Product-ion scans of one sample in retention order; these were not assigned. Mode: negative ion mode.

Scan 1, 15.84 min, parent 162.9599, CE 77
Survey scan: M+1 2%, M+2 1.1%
162.960   24
140.978   247
124.007   41
122.967   363
96.988   22
80.012   67
79.957   55
59.985   999
56.996   763

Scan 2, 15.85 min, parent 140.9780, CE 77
140.978   66
122.975   23
122.968   121
114.965   22
100.985   23
97.931   20
96.988   31
92.068   51
80.012   93
78.959   35
78.919   63
60.993   416
60.009   38
59.985   886
56.996   999

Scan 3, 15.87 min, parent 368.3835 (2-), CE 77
506.835   20
400.867   221
356.903   50
312.914   168
294.903   232
250.939   31
206.950   358
188.939   575
162.960   45
114.965   34
92.069   38
80.012   43
59.985   999
56.996   408

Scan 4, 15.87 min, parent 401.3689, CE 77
356.903   51
312.914   164
294.903   197
250.940   42
206.950   415
188.939   621
162.960   43
80.012   20
59.985   999
56.996   194

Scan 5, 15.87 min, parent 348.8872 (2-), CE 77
400.867   125
356.904   39
312.914   134
294.903   183
250.939   29
206.950   357
189.943   22
188.939   629
162.960   42
114.965   22
92.069   26
80.012   26
59.985   999
56.996   354

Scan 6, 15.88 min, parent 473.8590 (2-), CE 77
777.243   75
718.751   73
612.798   144
506.831   187
501.337   66
434.852   79
402.868   77
400.867   999
386.092   55
370.149   55
312.913   163
294.902   331
278.809   69
206.950   309
188.939   676
114.964   73
104.035   73
92.069   180
92.064   65
82.886   58
80.012   120
71.425   55

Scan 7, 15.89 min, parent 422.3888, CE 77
400.867   254
356.903   67
312.913   128
294.903   112
206.950   235
188.939   475
180.899   42
59.985   999
56.996   377

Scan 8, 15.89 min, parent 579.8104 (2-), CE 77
964.471   32
950.947   34
824.728   90
718.758   87
689.297   32
656.767   32
625.974   38
612.798   205
506.833   382
456.041   31
401.871   41
400.867   999
356.903   77
312.914   206
294.902   232
250.939   36
206.950   403
188.939   668
184.999   32
162.960   60
148.570   26
135.997   28
114.965   60
92.068   191
83.271   25
80.362   27

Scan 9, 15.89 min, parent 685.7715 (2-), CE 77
1197.991   29
1036.657   34
930.689   47
839.006   22
824.724   98
773.625   28
719.761   26
718.760   238
665.785   34
613.799   42
612.795   477
559.815   153
527.062   21
507.834   32
506.832   361
402.869   29
401.870   68
400.867   999
356.904   84
312.914   215
294.903   281
250.939   40
238.810   20
207.952   29
206.950   456
192.100   21
192.003   26
189.941   25
188.939   790
166.703   20
162.960   57
114.965   38

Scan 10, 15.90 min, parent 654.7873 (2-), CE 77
1130.214   28
930.686   39
824.720   73
814.452   29
718.761   140
714.731   27
694.411   25
614.800   36
613.804   39
612.796   340
559.815   71
508.838   37
507.835   53
506.831   419
402.870   61
401.872   119
400.867   999
356.903   89
312.913   201
294.903   273
267.229   21
250.939   37
206.950   324
201.293   22
188.939   566
185.911   23
162.960   47
126.967   24
114.965   33
92.066   223

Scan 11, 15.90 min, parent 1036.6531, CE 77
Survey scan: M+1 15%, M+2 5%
824.721   30
718.761   111
717.916   21
612.795   89
506.830   124
400.867   586
365.981   22
356.900   22
312.914   79
294.904   134
250.938   24
207.952   23
206.950   567
189.941   25
188.939   999
162.960   53
92.071   38
92.064   65

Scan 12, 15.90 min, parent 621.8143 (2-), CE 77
930.685   101
865.495   60
830.299   57
824.722   182
718.762   109
612.797   357
506.832   479
419.862   52
401.869   55
400.867   999
356.902   56
312.914   195
294.903   242
289.547   45
250.938   51
206.950   428
188.939   840
162.959   48
150.551   50
130.694   47
124.712   47
114.964   54
100.985   80

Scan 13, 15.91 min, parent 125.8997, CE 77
125.900   999
92.069   9
81.953   13
79.957   7
61.989   11

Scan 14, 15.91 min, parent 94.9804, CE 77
94.980   492
77.969   57
76.970   999
75.962   59
59.967   37

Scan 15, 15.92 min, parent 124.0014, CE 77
79.957   167
59.985   999
56.996   200

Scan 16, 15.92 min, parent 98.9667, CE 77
80.012   24
60.993   185
60.009   999
56.996   160

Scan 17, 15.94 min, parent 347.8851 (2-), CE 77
400.867   160
356.903   40
312.914   151
294.903   197
206.950   401
188.939   733
162.960   43
114.965   36
92.066   31
80.012   28
59.985   999
56.996   361

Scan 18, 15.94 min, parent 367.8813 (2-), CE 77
400.867   227
356.905   59
312.914   192
294.903   255
250.938   37
206.950   331
189.943   21
188.939   609
162.960   42
114.965   22
92.069   30
80.012   34
59.985   999
56.996   440

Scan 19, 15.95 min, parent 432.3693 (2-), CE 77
693.521   29
639.534   31
506.832   41
401.872   29
400.868   756
356.903   178
313.915   37
312.914   343
294.903   500
259.761   26
250.940   70
214.476   29
210.753   27
206.950   617
188.939   999
162.960   73
114.965   39
111.314   23
92.067   29
80.012   81
77.632   26
60.993   50

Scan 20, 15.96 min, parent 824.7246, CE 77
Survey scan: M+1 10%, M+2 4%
612.795   136
506.831   150
401.870   41
400.867   478
356.904   54
312.914   158
294.903   269
206.950   97
188.939   157
114.965   60
92.068   71
80.012   84
59.985   999

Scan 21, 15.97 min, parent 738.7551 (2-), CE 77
1092.606   45
1003.242   45
930.684   75
824.726   166
814.547   38
771.742   38
718.757   233
677.495   175
665.778   104
613.800   85
612.795   598
559.812   154
513.651   31
508.640   37
506.832   384
451.327   66
402.870   52
401.871   54
400.867   981
356.905   85
312.914   171
294.903   200
292.034   37
250.938   52
206.950   526
188.939   999
162.959   35
144.654   37
114.002   33
110.922   38

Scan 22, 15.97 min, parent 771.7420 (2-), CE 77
943.371   55
930.682   117
877.706   59
824.724   252
718.755   199
678.459   45
665.781   95
614.787   55
613.297   70
612.797   513
559.815   132
526.086   45
506.834   236
402.871   53
400.868   679
356.905   63
312.913   138
294.903   175
250.938   68
242.100   44
232.159   44
206.950   409
188.939   999
166.217   48
162.960   60
156.326   45

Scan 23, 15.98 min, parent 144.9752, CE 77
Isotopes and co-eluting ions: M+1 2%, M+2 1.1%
102.063   36
101.061   170
100.985   75
96.868   25
92.069   40
80.012   96
72.094   20
60.993   529
56.996   999

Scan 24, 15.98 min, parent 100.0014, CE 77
80.012   69
60.993   835
60.009   48
56.996   999

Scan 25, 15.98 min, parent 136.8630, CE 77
136.863   999
134.920   6
128.109   5
111.937   6
109.942   8
96.991   5
93.035   9
92.067   9
87.923   5
78.967   5
78.959   9

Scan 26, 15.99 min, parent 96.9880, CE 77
92.070   40
88.938   40
84.066   37
80.012   100
78.974   125
78.967   717
78.959   342
77.969   731
76.970   97
76.962   38
61.964   43
60.993   978
56.996   999

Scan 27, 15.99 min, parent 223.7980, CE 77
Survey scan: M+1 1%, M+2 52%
223.797   66
134.865   29
125.900   999
124.905   21
123.902   976
116.935   20
83.050   90
81.034   40
75.962   20

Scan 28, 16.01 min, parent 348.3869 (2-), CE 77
400.867   156
356.904   35
312.914   107
294.903   146
250.939   24
206.950   332
189.942   31
188.939   673
162.960   40
92.070   20
59.985   999
56.996   349

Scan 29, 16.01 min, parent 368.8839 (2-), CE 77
400.867   240
356.906   70
312.913   195
294.903   308
250.938   31
228.931   25
206.950   381
188.939   696
162.960   43
114.965   37
92.067   52
80.012   31
60.993   22
59.985   999
56.996   471

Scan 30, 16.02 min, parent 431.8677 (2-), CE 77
605.702   26
506.832   32
402.873   33
401.871   49
400.867   704
400.815   45
356.903   216
312.913   333
294.903   540
280.955   23
250.939   98
220.245   22
208.956   32
207.955   27
206.950   585
190.943   25
188.939   999
162.960   46
122.297   24
116.935   30
114.965   55
100.986   32
92.066   85
80.012   94
74.059   26
60.993   45
60.988   32

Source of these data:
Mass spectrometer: Thermo Q Exactive Orbitrap
Preparation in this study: Cells quenched with liquid nitrogen, extracted with ice-cold methanol by freeze/thaw cycles, dried and resuspended. ZIC-pHILIC HILIC on Dionex 3000 with Q Exactive Orbitrap, positive/negative polarity switching, full scan.
Method: MS/MS negative mode
Run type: pooled QC
Sample: chromatography: HILIC; SeQuant ZIC-pHILIC (150 x 4.2 mm, 5 um); material: Cultured cells
Project: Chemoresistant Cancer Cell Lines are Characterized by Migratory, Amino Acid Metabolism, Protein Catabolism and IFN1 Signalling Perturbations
